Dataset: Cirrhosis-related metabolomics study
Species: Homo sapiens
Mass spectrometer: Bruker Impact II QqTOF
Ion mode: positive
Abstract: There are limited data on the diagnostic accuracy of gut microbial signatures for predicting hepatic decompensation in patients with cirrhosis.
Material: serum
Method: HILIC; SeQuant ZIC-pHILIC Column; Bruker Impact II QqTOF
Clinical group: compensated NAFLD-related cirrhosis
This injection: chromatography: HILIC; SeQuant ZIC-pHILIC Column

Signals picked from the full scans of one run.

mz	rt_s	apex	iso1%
152.080	5	5.8e2	-
126.055	6	4.7e2	-
241.215	9	5.2e2	-
352.175	11	4.3e2	-
107.072	11	3.6e2	-
251.186	13	6.7e2	-
419.314	13	6.8e2	-
213.184	13	4.7e2	-
344.229	15	5.5e2	-
723.940	15	4.1e2	-
360.318	15	4.9e2	-
211.168	15	4.5e2	-
153.065	17	5.6e2	-
251.988	17	6.0e2	-
107.071	19	4.8e2	-
127.075	19	4.3e2	-
168.067	21	3.8e2	-
314.272	22	3.9e2	-
119.087	22	5.5e2	-
309.228	22	4.6e2	-
376.343	25	7.6e2	-
115.086	25	5.6e2	-
128.026	26	7.6e2	-
159.064	26	6.6e2	-
364.046	26	4.5e2	-
269.212	28	7.3e2	-
163.074	28	5.7e2	-
240.054	28	5.5e2	-
128.071	28	4.7e2	-
283.225	29	6.8e2	-
115.086	29	5.6e2	-
213.184	29	5.3e2	-
126.055	29	5.5e2	-
227.200	29	5.2e2	-
348.313	31	5.4e2	-
128.082	31	7.2e2	-
329.214	32	1.1e3	-
628.378	32	6.4e2	-
391.285	32	5.4e2	-
126.066	32	5.3e2	-
251.186	33	7.2e2	-
621.396	33	3.6e2	-
128.071	36	5.4e2	-
141.091	36	4.1e2	-
107.071	36	3.7e2	-
296.117	37	8.6e2	-
146.080	37	5.4e2	-
253.217	37	4.3e2	-
115.074	38	5.4e2	-
314.148	38	5.3e2	-
416.216	39	1.3e3	-
119.086	42	6.4e2	-
200.164	42	3.8e2	-
102.128	42	6.4e2	-
168.069	43	5.6e2	-
167.106	43	5.0e2	-
144.981	43	4.2e2	-
130.086	44	7.8e2	-
241.216	44	6.8e2	-
152.081	44	6.7e2	-
311.295	45	1.1e3	-
166.096	45	5.2e2	-
115.071	46	6.1e2	-
229.199	46	5.5e2	-
343.155	46	4.6e2	-
305.187	47	6.5e2	-
128.026	47	5.2e2	-
128.081	47	8.3e2	-
339.346	47	8.1e2	-
251.989	47	6.5e2	-
73.065	47	6.3e2	-
664.461	47	6.1e2	-
682.485	47	5.2e2	-
315.233	48	1.1e3	-
347.197	48	6.6e2	-
227.200	50	5.1e2	-
244.191	51	4.9e2	-
255.232	52	7.6e2	-
391.286	52	6.4e2	-
155.105	53	5.4e2	-
137.070	53	3.6e2	-
268.014	54	1.0e3	-
130.086	54	7.1e2	-
433.238	54	6.0e2	-
240.053	55	6.7e2	-
269.211	55	5.3e2	-
340.036	55	5.3e2	-
101.060	55	4.3e2	-
664.461	57	6.1e2	-
621.395	57	8.5e2	-
239.149	57	5.8e2	-
89.060	57	6.8e2	-
181.072	57	3.8e2	-
185.153	60	6.0e2	-
163.132	61	6.8e2	-
376.345	61	6.4e2	-
159.064	61	5.9e2	-
171.101	61	5.7e2	-
432.279	63	5.9e2	-
185.116	63	5.5e2	-
